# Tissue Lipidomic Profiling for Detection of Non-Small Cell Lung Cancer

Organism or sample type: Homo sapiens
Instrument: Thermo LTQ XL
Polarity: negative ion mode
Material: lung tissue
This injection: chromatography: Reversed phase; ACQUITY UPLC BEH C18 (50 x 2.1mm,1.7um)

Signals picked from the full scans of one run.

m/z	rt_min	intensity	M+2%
786.5296	13.44	5.1e5	-
843.6593	13.44	2.7e5	-
886.6552	13.44	2.6e5	-
836.5427	13.44	2.6e5	-
743.6084	13.44	2.5e5	60
873.6699	13.44	2.1e5	-
724.5263	13.44	1.8e5	-
1154.7772	13.44	1.7e5	-
148.0505	13.44	1.3e5	-
960.6562	13.44	8.7e4	-
804.5781	13.46	9.7e5	-
700.5292	13.46	7.9e5	-
766.5401	13.46	7.4e5	25
844.6481	13.46	5.8e5	-
742.5408	13.46	5.8e5	-
886.5539	13.46	4.8e5	-
922.6585	13.46	4.2e5	-
733.6115	13.46	3.3e5	-
706.5927	13.46	3.3e5	-
742.5765	13.46	3.0e5	-
747.5710	13.46	2.1e5	-
778.9684	13.46	1.7e5	-
840.5740	13.46	1.6e5	-
762.9442	13.46	1.5e5	-
1180.7924	13.46	1.4e5	-
938.6863	13.46	1.4e5	-
584.5258	13.46	1.2e5	-
821.5281	13.46	1.1e5	-
980.6816	13.46	1.1e5	-
195.0501	13.46	8.6e4	-
749.5338	13.48	3.7e5	-
954.6659	13.48	1.2e5	-
792.5561	13.48	1.2e5	-
947.0283	13.48	9.7e4	-
768.5917	13.48	8.2e4	-
146.0446	13.48	7.4e4	-
818.5894	13.50	7.7e5	-
818.6297	13.50	6.5e5	37
637.5895	13.50	6.1e5	-
810.5292	13.50	4.3e5	-
1166.7805	13.50	3.4e5	35
701.5108	13.50	2.5e5	-
792.6155	13.50	1.9e5	-
762.5667	13.50	1.1e5	-
764.5825	13.50	1.0e5	-
191.1069	13.50	7.1e4	-
822.6026	13.52	1.3e6	-
824.6172	13.52	8.1e5	14
783.9674	13.52	3.6e5	-
927.6776	13.52	3.2e5	28
716.5247	13.52	2.4e5	-
835.5343	13.52	2.0e5	-
893.6991	13.52	1.8e5	-
940.6874	13.52	1.7e5	-
721.5043	13.52	1.6e5	-
850.6670	13.52	1.5e5	-
837.5486	13.52	1.4e5	-
882.6223	13.52	8.3e4	-
207.0671	13.52	7.0e4	-
866.5905	13.54	3.5e5	-
610.5417	13.54	2.9e5	-
799.6639	13.54	2.7e5	-
657.5799	13.54	2.6e5	-
803.6287	13.54	2.6e5	-
1199.7979	13.54	1.8e5	-
901.6612	13.54	1.7e5	-
630.5601	13.54	1.6e5	-
910.5661	13.54	1.6e5	-
1186.7330	13.54	1.4e5	-
892.6074	13.54	1.2e5	-
762.5303	13.54	1.2e5	-
742.6364	13.54	1.1e5	-
936.5806	13.54	1.1e5	-
197.0658	13.54	1.1e5	-
211.1537	13.54	1.0e5	-
171.0191	13.54	9.2e4	-
207.0503	13.54	9.1e4	-
946.6927	13.54	8.2e4	-
668.6081	13.54	7.1e4	-
640.5895	13.56	1.3e6	14
1187.7475	13.56	2.1e5	-
920.6770	13.56	1.7e5	-
753.5610	13.56	1.2e5	-
811.6696	13.56	1.1e5	-
131.0346	13.56	1.0e5	-
116.0339	13.56	1.0e5	-
271.2280	13.56	9.0e4	-
186.1126	13.56	7.7e4	-
294.1790	13.56	7.4e4	-
718.5353	13.56	7.3e4	-
894.6229	13.58	4.9e5	-
688.5885	13.58	1.8e5	-
664.6243	13.58	1.8e5	-
144.0555	13.58	1.3e5	-
646.6127	13.58	1.1e5	-
1190.8122	13.58	7.1e4	-
126.9037	13.60	1.3e6	-
778.6187	13.60	1.0e6	12
727.6215	13.60	9.4e5	-
700.6029	13.60	8.1e5	34
